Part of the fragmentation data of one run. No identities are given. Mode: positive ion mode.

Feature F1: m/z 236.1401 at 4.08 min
• m/z 142.121 (I 1.00)
• m/z 136.052 (I 0.47)
• m/z 107.082 (I 0.45)
• m/z 220.096 (I 0.26)
• m/z 123.059 (I 0.23)
• m/z 178.102 (I 0.20)
• m/z 142.044 (I 0.20)
• m/z 138.050 (I 0.19)
• m/z 169.942 (I 0.19)
• m/z 150.048 (I 0.18)

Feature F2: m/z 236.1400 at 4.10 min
• m/z 142.119 (I 1.00)
• m/z 136.055 (I 0.45)
• m/z 66.086 (I 0.25)
• m/z 124.958 (I 0.24)
• m/z 220.093 (I 0.22)
• m/z 138.046 (I 0.21)
• m/z 153.069 (I 0.21)
• m/z 107.085 (I 0.19)
• m/z 123.127 (I 0.18)
• m/z 163.090 (I 0.16)

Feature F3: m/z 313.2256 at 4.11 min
• m/z 167.083 (I 1.00)
• m/z 313.227 (I 0.66)
• m/z 165.065 (I 0.47)
• m/z 268.205 (I 0.38)
• m/z 185.116 (I 0.34)
• m/z 229.139 (I 0.33)
• m/z 101.960 (I 0.28)
• m/z 141.066 (I 0.26)
• m/z 246.981 (I 0.26)
• m/z 105.066 (I 0.25)

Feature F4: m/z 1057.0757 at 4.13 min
• m/z 943.982 (I 1.00)
• m/z 944.994 (I 0.36)
• m/z 116.913 (I 0.34)
• m/z 470.003 (I 0.33)
• m/z 651.801 (I 0.33)
• m/z 816.728 (I 0.32)
• m/z 426.132 (I 0.31)
• m/z 802.067 (I 0.31)
• m/z 136.075 (I 0.30)
• m/z 651.171 (I 0.29)

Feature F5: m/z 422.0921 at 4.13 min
• m/z 165.069 (I 1.00)
• m/z 123.022 (I 0.95)
• m/z 166.076 (I 0.22)
• m/z 95.028 (I 0.21)
• m/z 404.082 (I 0.19)
• m/z 140.926 (I 0.17)
• m/z 284.860 (I 0.16)
• m/z 187.899 (I 0.15)
• m/z 322.210 (I 0.14)
• m/z 181.033 (I 0.13)

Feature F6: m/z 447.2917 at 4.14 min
• m/z 447.292 (I 1.00)
• m/z 285.196 (I 0.41)
• m/z 382.423 (I 0.41)
• m/z 165.947 (I 0.35)
• m/z 171.115 (I 0.34)
• m/z 158.923 (I 0.34)
• m/z 184.167 (I 0.34)
• m/z 331.269 (I 0.32)
• m/z 190.160 (I 0.28)
• m/z 193.111 (I 0.26)

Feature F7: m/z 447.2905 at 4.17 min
• m/z 447.285 (I 1.00)
• m/z 196.107 (I 0.16)
• m/z 270.887 (I 0.16)
• m/z 202.101 (I 0.15)
• m/z 116.103 (I 0.14)
• m/z 326.922 (I 0.14)
• m/z 426.420 (I 0.14)
• m/z 163.009 (I 0.13)
• m/z 341.380 (I 0.13)
• m/z 348.815 (I 0.13)

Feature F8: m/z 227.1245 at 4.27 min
• m/z 114.088 (I 1.00)
• m/z 98.963 (I 0.58)
• m/z 120.949 (I 0.46)
• m/z 156.971 (I 0.41)
• m/z 131.923 (I 0.38)
• m/z 104.958 (I 0.36)
• m/z 174.990 (I 0.33)
• m/z 65.046 (I 0.31)
• m/z 126.971 (I 0.26)
• m/z 179.079 (I 0.12)

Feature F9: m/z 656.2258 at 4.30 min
• m/z 301.034 (I 1.00)
• m/z 346.051 (I 0.65)
• m/z 348.046 (I 0.58)
• m/z 303.023 (I 0.52)
• m/z 207.066 (I 0.50)
• m/z 347.057 (I 0.42)
• m/z 208.076 (I 0.42)
• m/z 285.980 (I 0.40)
• m/z 383.031 (I 0.37)
• m/z 300.999 (I 0.34)

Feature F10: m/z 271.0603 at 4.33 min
• m/z 271.059 (I 1.00)
• m/z 161.991 (I 0.29)
• m/z 141.068 (I 0.26)
• m/z 187.030 (I 0.24)
• m/z 153.017 (I 0.24)
• m/z 155.996 (I 0.22)
• m/z 116.054 (I 0.21)
• m/z 121.036 (I 0.21)
• m/z 229.057 (I 0.21)
• m/z 254.310 (I 0.21)

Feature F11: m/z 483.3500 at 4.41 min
• m/z 267.153 (I 1.00)
• m/z 266.153 (I 0.63)
• m/z 210.130 (I 0.50)
• m/z 211.131 (I 0.49)
• m/z 268.159 (I 0.36)
• m/z 258.918 (I 0.15)
• m/z 269.170 (I 0.15)
• m/z 194.101 (I 0.15)
• m/z 268.192 (I 0.14)
• m/z 212.136 (I 0.13)

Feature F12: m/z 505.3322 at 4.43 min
• m/z 505.331 (I 1.00)
• m/z 191.045 (I 0.07)
• m/z 491.504 (I 0.06)
• m/z 283.006 (I 0.06)
• m/z 334.861 (I 0.05)
• m/z 335.652 (I 0.05)
• m/z 291.167 (I 0.05)
• m/z 214.115 (I 0.04)
• m/z 217.974 (I 0.04)
• m/z 358.962 (I 0.04)

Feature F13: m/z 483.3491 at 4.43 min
• m/z 266.154 (I 1.00)
• m/z 267.157 (I 0.85)
• m/z 210.125 (I 0.80)
• m/z 268.160 (I 0.49)
• m/z 211.131 (I 0.37)
• m/z 269.161 (I 0.21)
• m/z 250.856 (I 0.15)
• m/z 99.948 (I 0.15)
• m/z 191.780 (I 0.13)
• m/z 239.141 (I 0.13)

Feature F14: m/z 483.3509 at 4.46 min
• m/z 267.156 (I 1.00)
• m/z 266.152 (I 0.53)
• m/z 211.127 (I 0.31)
• m/z 268.162 (I 0.30)
• m/z 210.123 (I 0.19)
• m/z 269.164 (I 0.15)
• m/z 238.123 (I 0.11)
• m/z 239.121 (I 0.11)
• m/z 129.068 (I 0.09)
• m/z 168.092 (I 0.07)

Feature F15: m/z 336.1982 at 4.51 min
• m/z 128.048 (I 1.00)
• m/z 173.072 (I 0.38)
• m/z 146.056 (I 0.32)
• m/z 156.042 (I 0.24)
• m/z 261.120 (I 0.24)
• m/z 158.094 (I 0.22)
• m/z 105.119 (I 0.21)
• m/z 244.099 (I 0.21)
• m/z 266.188 (I 0.18)
• m/z 88.907 (I 0.17)

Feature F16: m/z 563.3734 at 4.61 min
• m/z 563.372 (I 1.00)
• m/z 499.219 (I 0.12)
• m/z 529.314 (I 0.09)
• m/z 220.937 (I 0.08)
• m/z 119.091 (I 0.07)
• m/z 165.012 (I 0.07)
• m/z 226.954 (I 0.07)
• m/z 337.101 (I 0.07)
• m/z 394.786 (I 0.06)
• m/z 420.751 (I 0.06)

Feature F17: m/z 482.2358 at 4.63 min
• m/z 266.153 (I 1.00)
• m/z 267.156 (I 0.49)
• m/z 210.127 (I 0.38)
• m/z 211.130 (I 0.18)
• m/z 268.158 (I 0.10)
• m/z 238.121 (I 0.06)
• m/z 212.132 (I 0.03)
• m/z 239.125 (I 0.03)

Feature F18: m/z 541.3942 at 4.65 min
• m/z 268.103 (I 1.00)
• m/z 348.975 (I 0.95)
• m/z 442.361 (I 0.90)
• m/z 368.914 (I 0.88)
• m/z 97.064 (I 0.86)
• m/z 353.893 (I 0.84)
• m/z 241.108 (I 0.81)
• m/z 285.092 (I 0.81)
• m/z 117.083 (I 0.79)
• m/z 451.483 (I 0.78)

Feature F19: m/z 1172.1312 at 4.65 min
• m/z 251.124 (I 1.00)
• m/z 252.127 (I 0.27)
• m/z 943.990 (I 0.20)
• m/z 702.757 (I 0.16)
• m/z 250.171 (I 0.16)
• m/z 250.897 (I 0.16)
• m/z 769.945 (I 0.15)
• m/z 253.863 (I 0.15)
• m/z 798.723 (I 0.14)
• m/z 96.854 (I 0.14)

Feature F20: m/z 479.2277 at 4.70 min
• m/z 266.155 (I 1.00)
• m/z 250.177 (I 0.69)
• m/z 210.126 (I 0.49)
• m/z 267.154 (I 0.26)
• m/z 251.179 (I 0.19)
• m/z 393.044 (I 0.16)
• m/z 269.954 (I 0.15)
• m/z 306.909 (I 0.15)
• m/z 129.070 (I 0.13)
• m/z 130.103 (I 0.13)

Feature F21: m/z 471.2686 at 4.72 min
• m/z 250.175 (I 1.00)
• m/z 247.127 (I 0.79)
• m/z 249.130 (I 0.22)
• m/z 251.178 (I 0.17)
• m/z 133.087 (I 0.17)
• m/z 183.951 (I 0.17)
• m/z 248.135 (I 0.16)
• m/z 249.108 (I 0.16)
• m/z 124.112 (I 0.15)
• m/z 231.147 (I 0.15)

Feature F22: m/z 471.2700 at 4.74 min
• m/z 247.129 (I 1.00)
• m/z 250.177 (I 0.72)
• m/z 265.139 (I 0.41)
• m/z 184.167 (I 0.24)
• m/z 150.063 (I 0.22)
• m/z 288.155 (I 0.21)
• m/z 454.313 (I 0.20)
• m/z 455.315 (I 0.20)
• m/z 446.133 (I 0.18)
• m/z 147.876 (I 0.18)

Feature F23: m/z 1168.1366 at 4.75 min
• m/z 247.127 (I 1.00)
• m/z 944.020 (I 0.57)
• m/z 251.127 (I 0.37)
• m/z 243.111 (I 0.31)
• m/z 529.548 (I 0.27)
• m/z 452.296 (I 0.26)
• m/z 885.234 (I 0.24)
• m/z 885.122 (I 0.23)
• m/z 268.951 (I 0.21)
• m/z 226.951 (I 0.19)

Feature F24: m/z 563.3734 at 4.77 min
• m/z 561.359 (I 1.00)
• m/z 563.375 (I 0.79)
• m/z 453.842 (I 0.42)
• m/z 165.937 (I 0.35)
• m/z 502.106 (I 0.35)
• m/z 429.805 (I 0.34)
• m/z 536.371 (I 0.34)
• m/z 129.985 (I 0.31)
• m/z 336.032 (I 0.31)
• m/z 306.863 (I 0.27)

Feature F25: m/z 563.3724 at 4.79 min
• m/z 563.377 (I 1.00)
• m/z 561.350 (I 0.36)
• m/z 466.084 (I 0.30)
• m/z 404.494 (I 0.27)
• m/z 413.786 (I 0.26)
• m/z 421.216 (I 0.26)
• m/z 401.908 (I 0.26)
• m/z 423.855 (I 0.26)
• m/z 276.008 (I 0.25)
• m/z 366.341 (I 0.25)

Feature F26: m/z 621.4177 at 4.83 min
• m/z 621.417 (I 1.00)
• m/z 341.817 (I 0.14)
• m/z 546.504 (I 0.14)
• m/z 344.184 (I 0.13)
• m/z 280.150 (I 0.12)
• m/z 323.229 (I 0.12)
• m/z 467.276 (I 0.11)
• m/z 215.013 (I 0.11)
• m/z 396.841 (I 0.10)
• m/z 401.175 (I 0.10)

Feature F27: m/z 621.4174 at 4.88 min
• m/z 621.416 (I 1.00)
• m/z 502.334 (I 0.03)
• m/z 406.832 (I 0.02)
• m/z 236.124 (I 0.02)
• m/z 254.987 (I 0.02)
• m/z 410.848 (I 0.02)
• m/z 463.862 (I 0.02)
• m/z 184.927 (I 0.02)
• m/z 437.186 (I 0.02)
• m/z 275.096 (I 0.02)

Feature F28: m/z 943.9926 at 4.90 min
• m/z 472.317 (I 1.00)
• m/z 473.316 (I 0.52)
• m/z 454.308 (I 0.43)
• m/z 436.298 (I 0.36)
• m/z 437.331 (I 0.27)
• m/z 454.173 (I 0.26)
• m/z 315.355 (I 0.23)
• m/z 944.005 (I 0.21)
• m/z 455.362 (I 0.20)
• m/z 412.948 (I 0.19)

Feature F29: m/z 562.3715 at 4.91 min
• m/z 362.263 (I 1.00)
• m/z 219.170 (I 0.65)
• m/z 266.151 (I 0.45)
• m/z 102.086 (I 0.35)
• m/z 355.880 (I 0.29)
• m/z 327.156 (I 0.25)
• m/z 495.297 (I 0.25)
• m/z 158.971 (I 0.23)
• m/z 191.078 (I 0.23)
• m/z 390.290 (I 0.23)

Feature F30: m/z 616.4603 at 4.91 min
• m/z 426.494 (I 1.00)
• m/z 174.963 (I 0.95)
• m/z 261.109 (I 0.83)
• m/z 397.154 (I 0.83)
• m/z 368.971 (I 0.68)
• m/z 392.452 (I 0.68)
• m/z 394.861 (I 0.68)
• m/z 447.913 (I 0.66)
• m/z 485.179 (I 0.66)
• m/z 487.817 (I 0.61)

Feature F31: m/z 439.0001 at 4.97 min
• m/z 180.987 (I 1.00)
• m/z 182.982 (I 0.35)
• m/z 181.985 (I 0.18)
• m/z 437.009 (I 0.10)
• m/z 249.823 (I 0.09)
• m/z 177.858 (I 0.08)
• m/z 132.033 (I 0.07)
• m/z 121.062 (I 0.07)
• m/z 264.142 (I 0.07)
• m/z 219.086 (I 0.07)

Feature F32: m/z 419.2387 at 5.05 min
• m/z 250.037 (I 1.00)
• m/z 232.037 (I 0.98)
• m/z 324.296 (I 0.97)
• m/z 295.198 (I 0.86)
• m/z 158.094 (I 0.83)
• m/z 194.030 (I 0.78)
• m/z 342.200 (I 0.78)
• m/z 356.214 (I 0.78)
• m/z 323.143 (I 0.76)
• m/z 416.256 (I 0.76)

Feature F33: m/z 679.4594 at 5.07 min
• m/z 679.455 (I 1.00)
• m/z 487.475 (I 0.16)
• m/z 533.678 (I 0.15)
• m/z 583.458 (I 0.14)
• m/z 373.116 (I 0.14)
• m/z 346.114 (I 0.13)
• m/z 212.844 (I 0.12)
• m/z 281.134 (I 0.12)
• m/z 614.140 (I 0.12)
• m/z 393.233 (I 0.12)

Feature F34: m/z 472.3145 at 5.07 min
• m/z 203.141 (I 1.00)
• m/z 437.297 (I 0.54)
• m/z 188.122 (I 0.49)
• m/z 237.021 (I 0.48)
• m/z 436.296 (I 0.44)
• m/z 140.931 (I 0.40)
• m/z 361.224 (I 0.39)
• m/z 204.144 (I 0.38)
• m/z 456.309 (I 0.38)
• m/z 401.079 (I 0.37)

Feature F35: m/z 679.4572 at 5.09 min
• m/z 679.459 (I 1.00)
• m/z 306.163 (I 0.05)
• m/z 191.031 (I 0.04)
• m/z 365.295 (I 0.04)
• m/z 616.332 (I 0.04)
• m/z 362.114 (I 0.04)
• m/z 484.745 (I 0.04)
• m/z 514.252 (I 0.04)
• m/z 325.035 (I 0.04)
• m/z 528.303 (I 0.04)

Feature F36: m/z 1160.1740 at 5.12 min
• m/z 239.162 (I 1.00)
• m/z 943.991 (I 0.33)
• m/z 106.869 (I 0.21)
• m/z 239.078 (I 0.19)
• m/z 240.162 (I 0.18)
• m/z 971.930 (I 0.17)
• m/z 759.624 (I 0.16)
• m/z 237.183 (I 0.14)
• m/z 908.474 (I 0.13)
• m/z 242.067 (I 0.13)

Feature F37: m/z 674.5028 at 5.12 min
• m/z 446.898 (I 1.00)
• m/z 324.978 (I 0.96)
• m/z 328.132 (I 0.96)
• m/z 422.438 (I 0.93)
• m/z 399.228 (I 0.84)
• m/z 124.985 (I 0.82)
• m/z 187.185 (I 0.82)
• m/z 251.184 (I 0.79)
• m/z 367.959 (I 0.79)
• m/z 412.936 (I 0.79)

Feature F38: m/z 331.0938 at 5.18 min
• m/z 274.071 (I 1.00)
• m/z 331.090 (I 0.76)
• m/z 276.070 (I 0.68)
• m/z 246.081 (I 0.56)
• m/z 205.053 (I 0.41)
• m/z 248.076 (I 0.40)
• m/z 259.050 (I 0.33)
• m/z 259.136 (I 0.33)
• m/z 166.021 (I 0.31)
• m/z 131.054 (I 0.30)

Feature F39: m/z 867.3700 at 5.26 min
• m/z 453.165 (I 1.00)
• m/z 454.170 (I 0.49)
• m/z 455.173 (I 0.11)
• m/z 437.193 (I 0.08)
• m/z 456.163 (I 0.05)
• m/z 668.916 (I 0.05)
• m/z 295.048 (I 0.05)
• m/z 95.006 (I 0.05)
• m/z 545.523 (I 0.05)
• m/z 220.742 (I 0.04)

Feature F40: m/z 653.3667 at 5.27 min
• m/z 437.191 (I 1.00)
• m/z 438.190 (I 0.57)
• m/z 292.888 (I 0.19)
• m/z 581.052 (I 0.18)
• m/z 437.099 (I 0.18)
• m/z 242.801 (I 0.17)
• m/z 318.054 (I 0.17)
• m/z 326.167 (I 0.17)
• m/z 508.020 (I 0.16)
• m/z 569.837 (I 0.16)

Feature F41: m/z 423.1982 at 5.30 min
• m/z 423.197 (I 1.00)
• m/z 140.867 (I 0.19)
• m/z 196.986 (I 0.18)
• m/z 114.920 (I 0.17)
• m/z 353.204 (I 0.17)
• m/z 182.149 (I 0.16)
• m/z 258.895 (I 0.16)
• m/z 133.977 (I 0.14)
• m/z 402.024 (I 0.14)
• m/z 102.088 (I 0.13)

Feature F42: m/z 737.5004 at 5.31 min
• m/z 737.500 (I 1.00)
• m/z 658.399 (I 0.12)
• m/z 733.402 (I 0.10)
• m/z 117.051 (I 0.10)
• m/z 458.408 (I 0.10)
• m/z 478.825 (I 0.10)
• m/z 283.196 (I 0.09)
• m/z 523.073 (I 0.09)
• m/z 365.180 (I 0.09)
• m/z 460.904 (I 0.09)

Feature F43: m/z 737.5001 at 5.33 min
• m/z 737.505 (I 1.00)
• m/z 86.022 (I 0.10)
• m/z 437.206 (I 0.08)
• m/z 580.822 (I 0.08)
• m/z 403.395 (I 0.08)
• m/z 263.253 (I 0.08)
• m/z 277.140 (I 0.08)
• m/z 436.991 (I 0.08)
• m/z 387.755 (I 0.08)
• m/z 396.485 (I 0.08)

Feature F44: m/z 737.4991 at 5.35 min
• m/z 737.496 (I 1.00)
• m/z 291.157 (I 0.09)
• m/z 560.991 (I 0.08)
• m/z 370.874 (I 0.08)
• m/z 521.141 (I 0.08)
• m/z 339.294 (I 0.08)
• m/z 184.178 (I 0.07)
• m/z 187.055 (I 0.07)
• m/z 438.177 (I 0.07)
• m/z 593.661 (I 0.07)

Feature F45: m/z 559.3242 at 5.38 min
• m/z 291.152 (I 1.00)
• m/z 292.158 (I 0.44)
• m/z 290.966 (I 0.17)
• m/z 290.196 (I 0.15)
• m/z 447.176 (I 0.14)
• m/z 148.167 (I 0.14)
• m/z 312.889 (I 0.14)
• m/z 181.015 (I 0.14)
• m/z 290.861 (I 0.14)
• m/z 287.152 (I 0.13)

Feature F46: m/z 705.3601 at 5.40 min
• m/z 437.192 (I 1.00)
• m/z 438.193 (I 0.56)
• m/z 156.980 (I 0.32)
• m/z 511.250 (I 0.32)
• m/z 229.914 (I 0.31)
• m/z 182.924 (I 0.30)
• m/z 371.150 (I 0.28)
• m/z 231.128 (I 0.27)
• m/z 419.229 (I 0.27)
• m/z 255.782 (I 0.26)

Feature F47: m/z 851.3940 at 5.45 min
• m/z 437.193 (I 1.00)
• m/z 391.042 (I 0.40)
• m/z 502.945 (I 0.30)
• m/z 807.986 (I 0.27)
• m/z 303.130 (I 0.26)
• m/z 655.609 (I 0.26)
• m/z 668.694 (I 0.25)
• m/z 849.421 (I 0.25)
• m/z 439.197 (I 0.25)
• m/z 675.967 (I 0.25)

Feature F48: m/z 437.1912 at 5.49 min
• m/z 437.190 (I 1.00)
• m/z 133.061 (I 0.49)
• m/z 406.836 (I 0.34)
• m/z 285.065 (I 0.27)
• m/z 313.215 (I 0.27)
• m/z 267.045 (I 0.27)
• m/z 271.175 (I 0.26)
• m/z 370.337 (I 0.26)
• m/z 119.084 (I 0.26)
• m/z 124.119 (I 0.26)

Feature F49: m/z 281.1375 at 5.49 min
• m/z 133.062 (I 1.00)
• m/z 222.992 (I 0.55)
• m/z 121.097 (I 0.51)
• m/z 134.066 (I 0.50)
• m/z 80.912 (I 0.49)
• m/z 163.062 (I 0.48)
• m/z 175.061 (I 0.48)
• m/z 129.988 (I 0.47)
• m/z 105.068 (I 0.43)
• m/z 238.116 (I 0.43)

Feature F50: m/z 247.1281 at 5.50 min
• m/z 133.063 (I 1.00)
• m/z 198.012 (I 0.65)
• m/z 105.067 (I 0.61)
• m/z 98.972 (I 0.45)
• m/z 198.955 (I 0.45)
• m/z 204.168 (I 0.42)
• m/z 212.020 (I 0.38)
• m/z 225.039 (I 0.36)
• m/z 127.003 (I 0.36)
• m/z 235.134 (I 0.35)

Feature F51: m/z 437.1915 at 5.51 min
• m/z 359.098 (I 1.00)
• m/z 107.086 (I 0.99)
• m/z 273.129 (I 0.84)
• m/z 275.080 (I 0.81)
• m/z 196.952 (I 0.79)
• m/z 283.267 (I 0.78)
• m/z 193.017 (I 0.76)
• m/z 336.152 (I 0.73)
• m/z 85.057 (I 0.72)
• m/z 287.116 (I 0.72)

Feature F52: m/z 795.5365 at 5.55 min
• m/z 795.539 (I 1.00)
• m/z 591.538 (I 0.17)
• m/z 335.160 (I 0.13)
• m/z 273.109 (I 0.13)
• m/z 317.139 (I 0.12)
• m/z 453.122 (I 0.12)
• m/z 475.030 (I 0.12)
• m/z 572.457 (I 0.12)
• m/z 590.082 (I 0.11)
• m/z 733.699 (I 0.11)

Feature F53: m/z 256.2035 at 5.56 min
• m/z 256.204 (I 1.00)
• m/z 171.104 (I 0.87)
• m/z 156.078 (I 0.46)
• m/z 172.106 (I 0.19)
• m/z 184.110 (I 0.17)
• m/z 180.068 (I 0.16)
• m/z 185.120 (I 0.14)
• m/z 153.059 (I 0.14)
• m/z 144.165 (I 0.13)
• m/z 152.985 (I 0.13)

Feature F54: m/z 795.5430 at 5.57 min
• m/z 795.544 (I 1.00)
• m/z 549.038 (I 0.23)
• m/z 509.582 (I 0.19)
• m/z 337.957 (I 0.18)
• m/z 644.146 (I 0.17)
• m/z 438.089 (I 0.16)
• m/z 451.044 (I 0.15)
• m/z 294.043 (I 0.15)
• m/z 643.394 (I 0.15)
• m/z 107.964 (I 0.14)

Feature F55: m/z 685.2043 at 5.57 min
• m/z 354.095 (I 1.00)
• m/z 355.101 (I 0.44)
• m/z 356.091 (I 0.27)
• m/z 353.161 (I 0.15)
• m/z 299.035 (I 0.14)
• m/z 322.914 (I 0.09)
• m/z 289.799 (I 0.09)
• m/z 178.004 (I 0.08)
• m/z 398.893 (I 0.08)
• m/z 332.008 (I 0.08)

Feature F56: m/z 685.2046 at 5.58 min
• m/z 354.097 (I 1.00)
• m/z 356.096 (I 0.27)
• m/z 355.104 (I 0.24)
• m/z 357.094 (I 0.14)
• m/z 355.079 (I 0.14)
• m/z 374.100 (I 0.12)
• m/z 442.508 (I 0.10)
• m/z 89.863 (I 0.09)
• m/z 110.854 (I 0.08)
• m/z 226.942 (I 0.08)

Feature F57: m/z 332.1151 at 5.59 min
• m/z 154.015 (I 1.00)
• m/z 276.049 (I 0.67)
• m/z 214.081 (I 0.50)
• m/z 232.037 (I 0.36)
• m/z 213.070 (I 0.35)
• m/z 116.108 (I 0.30)
• m/z 122.072 (I 0.28)
• m/z 167.067 (I 0.28)
• m/z 121.097 (I 0.27)
• m/z 156.011 (I 0.27)

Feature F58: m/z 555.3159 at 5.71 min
• m/z 289.155 (I 1.00)
• m/z 233.092 (I 0.82)
• m/z 225.111 (I 0.37)
• m/z 185.111 (I 0.34)
• m/z 387.822 (I 0.33)
• m/z 235.091 (I 0.33)
• m/z 367.020 (I 0.33)
• m/z 236.773 (I 0.31)
• m/z 234.104 (I 0.31)
• m/z 393.901 (I 0.27)

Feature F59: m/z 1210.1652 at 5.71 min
• m/z 289.153 (I 1.00)
• m/z 233.090 (I 0.39)
• m/z 290.157 (I 0.30)
• m/z 307.165 (I 0.28)
• m/z 295.216 (I 0.18)
• m/z 603.273 (I 0.17)
• m/z 155.026 (I 0.17)
• m/z 289.211 (I 0.17)
• m/z 945.027 (I 0.17)
• m/z 286.011 (I 0.17)

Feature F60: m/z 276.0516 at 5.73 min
• m/z 154.016 (I 1.00)
• m/z 123.044 (I 0.45)
• m/z 203.921 (I 0.34)
• m/z 156.019 (I 0.32)
• m/z 157.012 (I 0.30)
• m/z 95.050 (I 0.30)
• m/z 114.010 (I 0.29)
• m/z 137.054 (I 0.29)
• m/z 142.060 (I 0.28)
• m/z 143.016 (I 0.28)

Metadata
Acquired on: maXis
Run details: run type: standard; dose: 10 µM; extract: methanol
Project: NIH Pharmacologically Active Library
